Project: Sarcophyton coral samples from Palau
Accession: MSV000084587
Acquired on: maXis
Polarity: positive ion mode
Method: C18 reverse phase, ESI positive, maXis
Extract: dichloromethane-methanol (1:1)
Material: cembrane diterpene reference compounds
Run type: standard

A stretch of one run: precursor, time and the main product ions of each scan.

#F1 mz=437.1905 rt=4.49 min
93.0372	0.051
97.9592	0.039
130.9753	0.044
135.0531	0.052
158.0815	0.046
159.0581	0.059
163.0518	0.072
169.0385	0.044
181.0814	0.062
190.0782	0.040
191.0470	0.043
203.0872	0.038
215.0862	0.065
215.1256	0.038
281.1432	0.059
293.1279	0.036
299.1479	0.069
300.1588	0.038
302.9247	0.041
351.1682	0.038
437.1873	1.000

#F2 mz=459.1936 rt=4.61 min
132.9991	0.094
135.9856	0.092
165.0674	0.074
187.0472	0.076
201.0697	0.084
202.0402	0.080
203.0486	0.105
203.0839	0.352
204.0879	0.092
219.0443	0.080
233.0598	0.101
257.1012	0.100
329.1598	0.302
330.1676	0.109
339.1805	0.101
365.1603	0.106
367.1758	0.134
381.1589	0.120
383.1749	1.000
384.1769	0.214
399.1324	0.080
399.1693	0.213
413.1858	0.110
425.1853	0.444
426.1970	0.191
441.1861	0.112
442.1889	0.141
459.1931	0.512

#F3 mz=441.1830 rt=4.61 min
93.0382	0.047
105.0382	0.040
119.0565	0.030
131.0569	0.042
134.0437	0.025
135.0541	0.044
149.0712	0.030
159.0923	0.033
161.0713	0.048
172.0671	0.027
173.0742	0.025
183.0966	0.030
185.0744	0.037
185.1117	0.025
187.0904	0.031
195.0957	0.033
203.0892	0.027
250.9313	0.025
299.1522	0.027
337.1630	0.035
351.1476	0.024
381.1583	0.290
382.1593	0.048
383.1760	0.428
384.1777	0.104
409.1473	0.030
425.1874	0.043
441.1831	1.000

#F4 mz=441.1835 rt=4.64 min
180.9122	0.069
188.8953	0.081
195.1049	0.052
241.0664	0.058
311.1617	0.076
355.1562	0.063
368.1553	0.063
373.1538	0.099
381.1590	0.248
383.1705	0.161
391.1743	0.058
403.1661	0.051
425.1811	0.097
441.1816	1.000

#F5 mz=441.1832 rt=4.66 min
130.9733	0.021
142.0558	0.022
145.0783	0.033
154.0008	0.021
187.0529	0.147
187.1250	0.021
188.8937	0.053
189.0710	0.044
201.0299	0.032
204.0550	0.031
206.0712	0.166
206.9104	0.030
214.8945	0.023
247.0760	0.056
272.1246	0.079
273.1299	0.023
337.1735	0.023
355.1489	0.041
365.1606	0.070
368.1540	0.070
381.1600	0.250
382.1652	0.095
383.1728	0.329
401.1956	0.022
409.1534	0.043
425.1899	0.038
428.1791	0.053
441.1822	1.000

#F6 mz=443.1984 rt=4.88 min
131.0578	0.033
140.0439	0.067
141.0464	0.033
163.0569	0.040
171.0560	0.041
183.0979	0.035
185.0720	0.043
187.1250	0.032
188.8979	0.037
195.0974	0.034
198.1065	0.033
223.0912	0.038
227.1262	0.038
232.9089	0.048
237.1475	0.047
253.1445	0.036
327.1557	0.054
351.1502	0.049
365.1558	0.035
373.1654	0.040
374.1766	0.036
381.1604	0.199
382.1621	0.086
383.1729	1.000
384.1792	0.188
409.1605	0.073
441.1819	0.508
443.1976	0.943

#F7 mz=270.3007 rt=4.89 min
102.0966	0.034
109.0385	0.007
114.0969	0.006
144.9004	0.006
145.0708	0.006
156.0693	0.008
157.0720	0.009
160.8987	0.009
184.1831	0.033
186.2000	0.345
187.2008	0.044
188.8969	0.006
270.3001	1.000

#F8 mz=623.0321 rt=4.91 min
269.9221	0.039
289.9287	0.053
290.9144	0.036
329.9471	0.037
331.9427	0.077
351.9519	0.082
353.9457	0.045
373.9570	0.036
393.9621	0.188
413.9690	0.100
415.9660	0.095
455.9816	0.146
457.9786	0.050
475.9900	0.169
477.9855	0.315
478.9822	0.036
540.0037	0.766
541.0072	0.083
558.0157	0.237
623.0313	1.000

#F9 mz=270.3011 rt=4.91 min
84.9263	0.006
85.0686	0.010
102.0970	0.035
131.0582	0.006
150.8733	0.005
184.1850	0.021
185.1873	0.009
186.2006	0.320
187.2032	0.042
188.2137	0.008
270.3008	1.000

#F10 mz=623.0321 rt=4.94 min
269.9227	0.037
287.9340	0.036
289.9297	0.069
331.9445	0.107
351.9496	0.075
353.9460	0.040
393.9630	0.216
413.9705	0.121
415.9665	0.130
455.9823	0.174
457.9788	0.055
475.9895	0.211
477.9849	0.325
540.0040	0.877
541.0069	0.098
558.0150	0.275
559.0161	0.035
623.0314	1.000

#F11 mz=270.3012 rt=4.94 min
102.0970	0.037
119.0568	0.006
133.0735	0.007
145.0753	0.013
156.9932	0.007
174.8782	0.009
184.1821	0.030
186.2005	0.328
187.1271	0.011
187.2031	0.031
188.8924	0.006
189.0896	0.007
222.9239	0.007
226.2343	0.010
250.9307	0.008
270.3010	1.000

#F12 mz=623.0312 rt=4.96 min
289.9298	0.053
331.9434	0.098
351.9500	0.073
353.9460	0.041
393.9632	0.192
413.9705	0.118
415.9653	0.124
455.9818	0.172
457.9787	0.068
475.9888	0.185
477.9844	0.346
540.0030	0.831
541.0063	0.097
558.0151	0.310
559.0151	0.042
623.0314	1.000

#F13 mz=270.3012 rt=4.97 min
102.0962	0.022
138.9816	0.020
143.0584	0.015
156.9918	0.012
158.1641	0.015
184.1857	0.014
185.1892	0.012
186.2019	0.295
187.0934	0.012
187.2046	0.049
210.9317	0.012
226.2373	0.012
270.3001	1.000

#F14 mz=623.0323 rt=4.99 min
269.9227	0.034
289.9304	0.046
331.9428	0.089
351.9495	0.064
393.9631	0.178
395.9588	0.035
413.9699	0.107
415.9657	0.100
455.9819	0.155
457.9799	0.045
475.9894	0.178
477.9842	0.287
540.0041	0.762
541.0062	0.108
558.0142	0.267
559.0191	0.041
623.0316	1.000

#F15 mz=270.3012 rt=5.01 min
81.0387	0.028
119.0266	0.019
132.9009	0.020
158.9056	0.030
159.0936	0.022
160.9001	0.022
161.1073	0.019
180.9848	0.019
186.2010	0.377
187.2053	0.031
188.8967	0.031
270.3009	1.000

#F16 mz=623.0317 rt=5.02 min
289.9297	0.054
290.9150	0.036
331.9432	0.097
351.9503	0.065
353.9464	0.048
393.9632	0.179
395.9592	0.043
413.9700	0.105
415.9659	0.120
455.9816	0.153
457.9767	0.055
475.9900	0.187
477.9844	0.301
540.0038	0.853
541.0065	0.094
558.0143	0.253
623.0319	1.000

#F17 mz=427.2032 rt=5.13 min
107.0518	0.017
117.0451	0.018
131.0589	0.030
133.0718	0.022
155.0610	0.025
157.0758	0.021
167.0852	0.019
169.0791	0.017
171.0942	0.015
179.0595	0.016
179.0831	0.019
183.0920	0.016
187.0529	0.025
202.0991	0.015
203.0831	0.038
204.0895	0.021
239.1607	0.039
277.1419	0.019
295.1646	0.018
309.1469	0.015
335.1510	0.040
336.1595	0.015
367.1792	1.000
368.1838	0.259
369.1852	0.044
385.1865	0.016
395.1764	0.029
427.2028	0.573

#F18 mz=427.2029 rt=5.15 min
169.0783	0.012
183.0954	0.011
187.0518	0.022
203.0840	0.030
239.1630	0.022
267.1590	0.021
295.1556	0.012
335.1521	0.041
367.1789	1.000
368.1827	0.214
369.1844	0.029
385.1923	0.023
395.1754	0.017
427.2021	0.559

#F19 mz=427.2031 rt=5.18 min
183.0946	0.015
187.0523	0.014
197.1139	0.015
203.0833	0.028
239.1633	0.029
267.1596	0.024
295.1567	0.021
335.1495	0.027
367.1790	1.000
368.1827	0.245
369.1858	0.032
385.1905	0.028
395.1753	0.014
427.2025	0.896

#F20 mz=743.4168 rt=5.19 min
367.1798	0.215
368.1821	0.045
427.2029	1.000
428.2065	0.246
429.2084	0.049

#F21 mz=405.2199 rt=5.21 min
105.0392	0.216
119.0572	0.246
131.0585	0.290
133.0742	0.304
135.0538	0.219
143.0599	0.276
145.0752	0.317
147.0550	0.217
149.0709	0.313
155.0617	0.313
157.0771	0.323
159.0933	0.216
169.0782	0.362
171.0947	0.231
181.0791	0.224
183.0951	0.541
185.1112	0.260
187.0913	0.231
197.1122	0.436
199.0916	0.216
229.1046	0.216
239.1625	1.000
249.1472	0.269
257.1745	0.227
267.1593	0.669
285.1709	0.384
295.1562	0.676
313.1676	0.380

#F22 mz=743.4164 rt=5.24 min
367.1785	0.204
368.1837	0.057
369.1855	0.011
427.2030	1.000
428.2079	0.272
429.2118	0.050

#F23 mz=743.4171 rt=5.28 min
367.1805	0.262
368.1827	0.062
427.2034	1.000
428.2071	0.193
429.2072	0.034
622.0364	0.012

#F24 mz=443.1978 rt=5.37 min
109.0706	0.052
119.0556	0.038
159.0939	0.037
168.9157	0.069
188.8945	0.076
214.0264	0.043
283.1534	0.043
339.1838	0.175
340.1846	0.042
341.1802	0.040
355.1761	0.301
356.1806	0.072
365.1628	0.039
383.1758	0.129
383.2112	0.081
399.2050	0.412
400.2105	0.113
415.2036	1.000
416.2049	0.191
417.2105	0.042
428.1764	0.041
443.1931	0.172

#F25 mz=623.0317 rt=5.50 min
269.9213	0.038
289.9300	0.060
290.9144	0.042
331.9433	0.091
351.9505	0.075
353.9464	0.044
393.9628	0.186
413.9710	0.140
415.9664	0.131
455.9814	0.156
457.9771	0.052
475.9890	0.179
477.9843	0.318
540.0038	0.902
541.0057	0.094
558.0146	0.293
559.0201	0.037
623.0317	1.000

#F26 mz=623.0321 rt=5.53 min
269.9246	0.042
289.9288	0.062
291.9259	0.037
329.9486	0.041
331.9432	0.113
351.9507	0.080
353.9464	0.040
393.9630	0.179
413.9702	0.129
415.9659	0.113
455.9833	0.154
457.9780	0.071
475.9894	0.199
477.9842	0.327
540.0037	0.852
541.0069	0.104
558.0151	0.289
623.0317	1.000

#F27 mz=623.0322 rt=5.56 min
289.9299	0.068
329.9473	0.039
331.9439	0.106
351.9497	0.067
353.9449	0.046
373.9570	0.041
393.9640	0.185
395.9614	0.035
413.9700	0.138
415.9659	0.112
455.9825	0.173
457.9780	0.065
475.9900	0.196
477.9848	0.334
478.9830	0.041
540.0040	0.863
541.0083	0.092
558.0162	0.284
623.0325	1.000

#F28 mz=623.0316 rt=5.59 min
289.9301	0.059
290.9145	0.045
291.9269	0.039
331.9436	0.114
351.9492	0.075
373.9559	0.037
393.9626	0.184
413.9708	0.123
415.9654	0.124
455.9818	0.174
457.9789	0.054
475.9898	0.195
477.9846	0.306
478.9836	0.038
540.0047	0.812
541.0076	0.094
558.0150	0.285
559.0164	0.037
623.0321	1.000

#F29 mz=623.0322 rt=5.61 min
289.9308	0.056
331.9428	0.098
351.9511	0.079
353.9447	0.041
393.9642	0.197
413.9708	0.120
415.9671	0.102
455.9836	0.156
457.9789	0.041
475.9904	0.182
477.9852	0.323
478.9848	0.041
540.0044	0.848
541.0065	0.085
558.0156	0.237
623.0319	1.000

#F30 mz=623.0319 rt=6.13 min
269.9221	0.037
289.9306	0.058
331.9429	0.088
351.9498	0.071
353.9468	0.045
393.9630	0.180
395.9585	0.039
413.9702	0.127
415.9669	0.111
455.9830	0.143
457.9775	0.052
475.9893	0.171
477.9850	0.297
540.0031	0.778
541.0071	0.081
558.0140	0.264
559.0174	0.041
623.0312	1.000
